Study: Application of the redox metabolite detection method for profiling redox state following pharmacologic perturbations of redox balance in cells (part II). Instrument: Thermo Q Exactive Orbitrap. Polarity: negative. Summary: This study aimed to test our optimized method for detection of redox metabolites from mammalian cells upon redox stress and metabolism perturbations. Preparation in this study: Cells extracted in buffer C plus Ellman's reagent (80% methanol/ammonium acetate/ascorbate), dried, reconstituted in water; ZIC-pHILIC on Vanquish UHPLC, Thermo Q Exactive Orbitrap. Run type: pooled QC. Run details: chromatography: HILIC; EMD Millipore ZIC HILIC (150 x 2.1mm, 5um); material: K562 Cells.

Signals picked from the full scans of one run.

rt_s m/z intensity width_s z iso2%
771 293.937 7.6e4 10 - -
774 112.052 3.1e5 28 - -
774 80.965 3.0e5 244 - -
774 153.990 2.4e5 9 - -
774 81.046 1.3e5 63 - -
774 339.200 8.5e4 7 1 -
774 339.916 7.6e4 9 - -
774 263.475 7.3e4 8 - -
774 314.906 7.1e4 10 - -
774 235.943 6.6e4 7 - -
774 680.868 5.9e4 7 - -
776 216.929 1.9e5 63 - -
776 339.928 1.7e5 5 - -
776 212.003 1.1e5 48 - -
776 184.986 1.0e5 22 - -
776 429.022 8.3e4 9 - -
776 601.926 7.0e4 9 - -
776 325.934 6.5e4 9 - -
780 337.042 1.3e5 4 - -
780 392.048 1.2e5 18 - -
780 698.991 1.1e5 13 - -
780 194.947 9.9e4 52 - -
780 288.918 8.1e4 16 - -
782 601.011 3.9e5 13 1 -
782 402.996 1.6e5 17 1 -
782 622.995 1.4e5 12 1 -
782 96.960 1.3e5 26 - -
782 85.030 1.3e5 129 - -
782 720.972 7.2e4 11 - -
782 198.064 6.2e4 7 - -
782 131.035 6.1e4 236 - -
784 116.983 6.3e5 20 - -
784 172.025 5.9e5 22 - -
784 125.025 3.7e5 20 - -
784 158.944 1.3e5 59 - -
784 113.025 1.2e5 72 - -
784 193.024 1.2e5 28 - -
784 97.030 8.5e4 20 - -
784 503.981 5.8e4 20 1 -
787 134.047 1.5e5 352 - -
